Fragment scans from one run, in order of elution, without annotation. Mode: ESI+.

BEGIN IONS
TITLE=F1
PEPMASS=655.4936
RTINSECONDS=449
181.0525 3
184.8612 4
319.2085 5
375.2389 5
652.3649 2
653.2670 2
653.4855 3
653.5204 5
655.4932 100
END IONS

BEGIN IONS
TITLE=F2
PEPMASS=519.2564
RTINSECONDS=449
104.9487 10
137.0178 3
160.9835 3
267.1023 4
437.2316 3
517.3262 3
517.4131 4
517.4700 3
519.2578 100
END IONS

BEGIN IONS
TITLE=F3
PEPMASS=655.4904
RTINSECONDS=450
195.0642 3
237.0827 3
319.2062 6
320.2082 3
337.2606 3
349.1913 3
375.2363 5
573.3863 3
652.5278 5
653.4909 5
655.4922 100
END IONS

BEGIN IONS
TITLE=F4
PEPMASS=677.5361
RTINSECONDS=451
177.0605 4
268.9800 4
393.2480 7
495.2559 4
528.9644 4
551.3242 6
552.3239 6
597.4445 4
607.3914 12
675.4814 9
675.5253 8
677.5331 100
END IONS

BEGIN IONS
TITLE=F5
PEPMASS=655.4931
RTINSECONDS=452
104.9500 6
268.9803 6
295.0948 5
317.1937 7
319.2075 7
375.2413 11
573.3973 10
652.4774 8
653.4782 11
655.4922 100
END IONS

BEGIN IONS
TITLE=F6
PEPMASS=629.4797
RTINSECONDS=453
120.9457 9
123.0017 9
201.0261 5
317.1924 15
318.1963 4
324.1836 4
397.2079 6
626.5123 5
627.3342 4
627.5381 18
629.4756 100
END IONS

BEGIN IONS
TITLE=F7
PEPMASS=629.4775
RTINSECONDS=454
137.0214 6
184.8554 7
193.0510 6
307.1288 6
317.1904 20
353.1797 7
373.2255 5
627.4086 6
627.5241 20
629.4744 100
END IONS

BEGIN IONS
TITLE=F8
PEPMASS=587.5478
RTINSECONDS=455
156.9517 1
160.9826 1
175.0004 1
176.9823 1
282.0378 1
286.8755 1
323.1416 1
329.1386 1
519.2614 1
585.3929 1
585.4437 1
585.5399 1
587.5476 100
END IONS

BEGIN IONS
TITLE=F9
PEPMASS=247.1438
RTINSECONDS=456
104.9480 12
124.0462 100
125.0526 6
148.0549 20
149.0533 8
162.9660 13
165.0775 5
184.8589 9
END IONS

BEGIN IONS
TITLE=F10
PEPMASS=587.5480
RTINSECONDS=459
175.0435 1
176.9825 1
186.9667 2
195.0599 1
197.0526 1
209.0522 1
519.2592 1
520.2476 1
529.8977 1
547.9013 1
579.9196 1
580.9247 1
585.4202 1
585.4821 1
585.5209 1
587.5485 100
END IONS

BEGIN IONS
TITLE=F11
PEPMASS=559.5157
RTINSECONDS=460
179.0424 4
184.8572 7
193.0549 4
195.0618 6
209.0517 6
228.9617 5
238.0927 5
267.0979 4
557.2823 4
557.4111 7
557.4810 10
559.5176 100
END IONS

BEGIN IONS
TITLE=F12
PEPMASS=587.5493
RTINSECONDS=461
184.8668 2
186.9642 2
237.0906 2
561.9193 1
585.4352 2
587.5482 100
END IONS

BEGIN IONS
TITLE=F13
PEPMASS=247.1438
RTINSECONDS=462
104.9459 5
124.0464 100
148.0508 25
162.9637 15
176.1059 5
END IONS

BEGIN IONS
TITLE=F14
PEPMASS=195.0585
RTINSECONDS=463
83.0112 9
108.9954 4
110.0278 30
123.0029 14
138.0280 100
139.0306 7
195.0577 32
END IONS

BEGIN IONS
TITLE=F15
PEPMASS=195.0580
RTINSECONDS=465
83.0107 8
110.0267 25
123.0016 7
138.0280 100
139.0311 5
195.0586 21
END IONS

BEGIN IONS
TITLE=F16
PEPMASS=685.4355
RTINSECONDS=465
122.9993 1
268.9770 1
519.2534 2
647.3586 3
648.3666 1
682.4133 1
682.4678 1
683.4333 1
685.4351 100
END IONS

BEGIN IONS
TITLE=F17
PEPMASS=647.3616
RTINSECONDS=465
608.4186 11
645.3782 4
645.4847 6
647.3634 100
END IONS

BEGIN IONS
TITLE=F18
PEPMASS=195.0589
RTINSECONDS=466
83.0107 9
110.0282 32
123.0025 14
138.0289 100
139.0328 9
195.0583 27
END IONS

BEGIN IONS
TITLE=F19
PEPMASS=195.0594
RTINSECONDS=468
68.9920 5
110.0281 27
123.0029 12
138.0289 100
139.0323 9
195.0584 40
END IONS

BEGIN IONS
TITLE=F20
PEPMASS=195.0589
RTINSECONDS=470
83.0114 7
110.0282 28
123.0032 15
138.0282 100
139.0318 10
195.0582 37
END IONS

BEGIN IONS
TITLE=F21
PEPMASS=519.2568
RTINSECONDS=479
104.9488 3
107.9216 3
123.0014 3
156.9513 2
160.9805 4
186.9682 3
209.0524 3
230.9967 2
232.0739 2
255.1038 3
321.2313 3
347.1743 3
353.1456 3
437.1934 3
459.3394 3
517.2841 3
517.3565 6
517.3987 3
517.4518 3
519.2571 100
END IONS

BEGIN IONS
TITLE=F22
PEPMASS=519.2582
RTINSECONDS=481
104.9463 6
137.0158 3
179.0337 3
181.0507 3
186.9659 3
329.1399 3
347.2406 2
436.9810 3
517.3765 5
519.2578 100
END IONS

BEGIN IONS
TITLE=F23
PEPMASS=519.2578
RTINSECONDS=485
132.9514 3
134.9650 2
160.9833 5
175.0028 5
184.8559 2
197.0450 3
237.0873 2
255.0993 3
318.1927 2
337.0804 2
459.3076 2
517.2512 3
517.3794 9
519.2581 100
END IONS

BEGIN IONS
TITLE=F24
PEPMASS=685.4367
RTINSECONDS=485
519.2550 1
685.4365 100
END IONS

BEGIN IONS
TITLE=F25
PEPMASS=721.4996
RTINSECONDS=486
104.9482 8
325.1956 9
639.4942 49
640.4997 26
641.5103 5
685.4370 100
686.4418 14
END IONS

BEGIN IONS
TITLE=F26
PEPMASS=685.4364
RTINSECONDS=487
519.2513 2
685.4364 100
END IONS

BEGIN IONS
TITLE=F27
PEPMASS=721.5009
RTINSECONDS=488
104.9471 5
325.1959 11
639.4949 75
640.4974 40
641.5037 9
685.4373 100
686.4403 15
END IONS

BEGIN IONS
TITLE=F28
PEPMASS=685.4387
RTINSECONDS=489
683.4254 1
685.4385 100
END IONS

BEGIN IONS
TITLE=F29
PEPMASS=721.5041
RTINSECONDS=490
104.9469 4
325.1960 7
639.4978 50
640.5007 24
641.5035 6
685.4379 100
686.4432 10
END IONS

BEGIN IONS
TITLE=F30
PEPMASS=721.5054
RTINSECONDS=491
639.4975 19
640.5067 6
685.4402 100
686.4438 15
END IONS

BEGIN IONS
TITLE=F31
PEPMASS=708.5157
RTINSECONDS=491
439.1994 7
495.2619 62
496.2612 13
551.3270 100
552.3305 30
553.3336 5
607.3915 78
608.3975 42
609.3954 10
639.5024 11
663.4563 74
664.4610 27
665.4689 9
END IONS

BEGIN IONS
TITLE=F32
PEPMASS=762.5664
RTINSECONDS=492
95.9980 6
98.0507 26
100.0669 100
101.0716 6
102.0837 10
685.4407 61
686.4418 16
END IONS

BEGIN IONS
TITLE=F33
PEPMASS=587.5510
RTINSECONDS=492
120.9477 2
181.0512 2
184.8608 3
197.0520 2
318.9123 2
355.9210 2
565.9156 2
584.4648 2
585.4523 12
587.5483 100
END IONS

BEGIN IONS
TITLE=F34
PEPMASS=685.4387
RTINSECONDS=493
685.4390 100
END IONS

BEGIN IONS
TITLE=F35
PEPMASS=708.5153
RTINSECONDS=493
439.1930 11
495.2617 66
496.2661 23
551.3260 83
552.3304 36
553.3344 8
607.3918 100
608.3940 46
609.3998 10
639.5011 7
663.4545 62
664.4603 35
665.4677 8
END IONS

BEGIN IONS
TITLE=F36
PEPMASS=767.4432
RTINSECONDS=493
100.0671 10
102.0829 6
110.0170 8
685.4388 100
686.4431 47
687.4451 10
END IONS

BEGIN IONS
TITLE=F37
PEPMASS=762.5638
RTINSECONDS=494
95.9984 8
98.0508 30
100.0668 100
101.0701 4
102.0831 8
685.4397 69
686.4393 15
END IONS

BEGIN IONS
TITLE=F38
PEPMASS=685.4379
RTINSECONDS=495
685.4379 100
END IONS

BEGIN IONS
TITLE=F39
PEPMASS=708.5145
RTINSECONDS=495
439.1956 10
495.2602 67
496.2625 20
497.2682 5
551.3262 84
552.3281 33
553.3364 6
607.3919 100
608.3942 45
609.3941 10
663.4556 69
664.4604 40
665.4637 10
END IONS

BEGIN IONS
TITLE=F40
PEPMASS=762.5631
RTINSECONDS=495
95.9980 5
98.0511 35
100.0667 100
101.0701 6
102.0829 7
685.4376 58
686.4421 12
END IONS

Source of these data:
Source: Pseudomonas fluorescens
Mass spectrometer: impact HD
Study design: Bacterial strains (Paenibacillus peoriae, Pseudomonas fluorescens and an unknown Paenibacillus) were grown on ground coffee and sampled over a time course of 0 to 7 days. Coffee without inoculum serves as a matrix control.
Sample: extract: 50% methanol in water; material: ground coffee culture extract; time: day 1
Study: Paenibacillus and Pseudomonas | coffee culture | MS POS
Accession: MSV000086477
